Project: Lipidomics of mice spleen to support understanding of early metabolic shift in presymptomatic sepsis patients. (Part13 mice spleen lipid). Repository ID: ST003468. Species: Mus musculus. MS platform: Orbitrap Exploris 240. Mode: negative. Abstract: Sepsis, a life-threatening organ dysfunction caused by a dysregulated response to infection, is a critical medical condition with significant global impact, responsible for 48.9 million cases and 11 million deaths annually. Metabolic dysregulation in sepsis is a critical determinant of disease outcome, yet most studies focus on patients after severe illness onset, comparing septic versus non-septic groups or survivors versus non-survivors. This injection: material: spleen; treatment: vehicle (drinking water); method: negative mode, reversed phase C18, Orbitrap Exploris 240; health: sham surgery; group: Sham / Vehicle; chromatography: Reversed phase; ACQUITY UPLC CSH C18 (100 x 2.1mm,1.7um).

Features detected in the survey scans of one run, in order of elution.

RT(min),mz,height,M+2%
1.90,225.897,1.3e5,-
1.91,221.842,4.5e5,-
1.91,636.349,2.3e5,-
1.91,698.319,1.9e5,-
1.91,261.892,1.5e5,-
1.92,256.955,6.9e5,-
1.92,493.242,3.4e5,-
1.92,204.974,1.7e5,-
1.93,210.950,8.2e5,-
1.93,229.874,1.5e5,-
1.94,219.845,6.6e5,-
1.97,579.083,2.6e5,-
1.97,645.948,1.6e5,-
1.98,367.184,2.2e5,-
1.98,594.377,1.3e5,-
1.99,695.976,8.8e5,105
1.99,722.009,7.4e5,-
1.99,683.005,6.3e5,66
1.99,299.026,3.8e5,-
1.99,669.034,2.9e5,-
1.99,694.110,2.2e5,-
1.99,748.044,2.1e5,-
1.99,669.114,1.3e5,-
2.00,203.087,8.8e5,-
2.00,607.137,8.2e5,37
2.00,699.971,6.5e5,-
2.00,371.065,5.4e5,-
2.00,664.059,5.1e5,-
2.00,658.003,4.4e5,-
2.00,667.115,4.0e5,-
2.00,623.109,3.9e5,-
2.00,203.074,3.5e5,-
2.00,1158.171,3.0e5,-
2.00,615.118,2.8e5,60
2.00,201.071,2.4e5,-
2.00,681.022,1.9e5,-
2.00,227.493,1.6e5,-
2.00,321.904,1.4e5,-
2.00,1168.196,1.3e5,-
2.01,701.085,7.9e5,42
2.01,561.131,7.7e5,-
2.01,625.105,6.0e5,24
2.01,575.107,5.4e5,-
2.01,562.132,5.2e5,23
2.01,719.091,4.1e5,54
2.01,1122.192,3.5e5,-
2.01,693.034,3.4e5,46
2.01,738.015,2.4e5,76
2.01,560.135,2.3e5,-
2.01,706.007,2.1e5,-
2.01,625.030,2.1e5,-
2.01,636.060,1.9e5,-
2.01,749.045,1.7e5,-
2.02,675.024,6.1e5,-
2.02,695.109,5.5e5,39
2.02,730.039,5.2e5,38
2.02,723.009,3.7e5,-
2.02,624.109,2.9e5,-
2.02,635.059,2.8e5,-
2.02,548.297,2.6e5,-
2.02,618.058,2.1e5,64
2.02,610.266,1.9e5,-
2.02,1184.170,1.8e5,-
2.02,704.003,1.8e5,-
2.02,285.065,1.7e5,-
2.02,359.083,1.6e5,-
2.02,294.885,1.4e5,-
2.02,1183.171,1.4e5,-
2.03,720.011,1.0e6,-
2.03,327.233,9.1e5,-
2.03,678.062,3.5e5,-
2.03,693.135,2.5e5,-
2.03,686.005,2.4e5,-
2.03,668.117,2.3e5,-
2.03,714.034,1.7e5,-
2.03,1034.239,1.6e5,-
2.03,762.057,1.5e5,-
2.04,668.032,5.4e5,-
2.04,933.337,2.6e5,46
2.04,873.398,1.9e5,-
2.04,1037.237,1.4e5,-
2.04,1036.236,1.3e5,-
2.05,523.062,6.1e5,30
2.05,889.369,5.2e5,47
2.05,445.239,3.9e5,-
2.05,697.048,1.3e5,-
2.06,464.163,4.6e5,-
2.06,474.192,2.5e5,-
2.06,727.105,2.0e5,-
2.06,429.266,1.4e5,-
2.07,702.000,2.1e5,-
2.07,684.080,1.3e5,-
2.08,637.052,1.9e5,-
2.10,341.049,2.4e5,-
2.10,257.819,1.4e5,-
2.11,219.845,5.4e5,-
2.11,221.842,3.8e5,-
2.11,577.084,3.7e5,30
2.11,207.837,2.7e5,-
2.11,596.009,2.3e5,64
2.11,255.822,1.4e5,-
2.11,587.978,1.4e5,-
2.11,585.981,1.4e5,-
2.11,229.874,1.2e5,-
2.12,210.950,6.6e5,-
2.12,215.868,2.4e5,-
2.12,299.002,2.1e5,-
2.12,217.866,1.6e5,-
2.12,502.137,1.3e5,-
2.13,494.105,5.9e5,-
2.13,493.242,3.3e5,-
2.13,513.118,1.7e5,-
2.13,489.246,1.5e5,-
2.13,346.018,1.3e5,-
2.14,671.099,5.0e5,-
2.14,523.062,3.8e5,36
2.14,672.100,3.6e5,27
2.14,458.128,3.3e5,-
2.14,452.139,2.4e5,-
2.14,477.141,1.8e5,44
2.14,465.166,1.7e5,-
2.15,371.066,8.4e5,19
2.15,595.101,7.5e5,36
2.15,466.160,2.3e5,-
2.15,249.978,2.1e5,-
2.16,507.121,7.5e5,25
2.16,474.192,5.5e5,-
2.16,604.150,4.7e5,-
2.16,495.221,3.1e5,-
2.16,429.266,2.7e5,-
2.16,502.859,2.6e5,-
2.16,542.179,2.2e5,-
2.16,725.493,1.3e5,-
2.16,378.858,1.2e5,-
2.17,421.226,8.7e5,-
2.17,339.200,7.4e5,4
2.17,297.153,6.6e5,-
2.17,752.510,5.3e5,15
2.17,265.148,4.6e5,-
2.17,735.520,4.1e5,-
2.17,277.184,3.9e5,-
2.17,672.137,3.8e5,-
2.17,683.504,3.2e5,10
2.17,291.200,3.2e5,-
2.17,429.195,3.1e5,-
2.17,365.246,2.7e5,34
2.17,293.179,2.6e5,-
2.17,309.174,2.1e5,-
2.17,248.900,1.9e5,-
2.17,305.215,1.8e5,-
2.17,740.124,1.5e5,-
2.17,787.426,1.4e5,-
2.17,575.196,1.4e5,-
2.17,1358.055,1.4e5,-
2.18,802.094,1.5e5,-
2.18,870.083,1.4e5,-
2.18,343.994,1.3e5,-
2.19,417.244,5.7e5,-
2.19,373.045,2.2e5,-
2.19,320.886,1.8e5,-
2.19,513.226,1.6e5,-
2.21,803.396,2.7e5,79
2.21,801.400,2.3e5,-
2.22,464.163,6.8e5,-
2.22,439.097,1.5e5,-
2.22,703.474,1.4e5,-
2.23,494.105,7.1e5,11
2.23,458.128,4.0e5,-
2.23,465.207,3.2e5,-
2.23,203.087,2.9e5,-
2.23,452.139,2.8e5,-
2.23,477.140,2.1e5,41
2.23,859.346,1.8e5,-
2.23,513.117,1.6e5,-
2.23,517.240,1.5e5,-
2.23,488.116,1.3e5,-
2.23,225.897,1.3e5,-
2.24,584.078,4.5e5,32
2.24,464.074,3.5e5,83
2.24,221.025,3.1e5,-
2.24,300.026,2.6e5,-
2.24,717.104,2.4e5,-
2.24,474.103,2.0e5,67
2.24,301.023,2.0e5,-
2.24,207.976,1.3e5,-
2.24,515.190,1.3e5,-
2.25,655.976,5.1e5,82
2.25,666.005,3.7e5,39
2.25,680.057,1.5e5,-
2.25,655.064,1.3e5,-
2.25,515.114,1.3e5,-
2.25,239.949,1.3e5,-
2.26,637.050,6.9e5,38
2.26,707.076,4.2e5,68
2.26,591.118,1.8e5,-
2.26,653.106,1.4e5,-
2.26,502.137,1.4e5,-
2.27,447.064,1.1e6,21
2.27,785.092,7.4e5,-
2.27,734.095,3.5e5,47
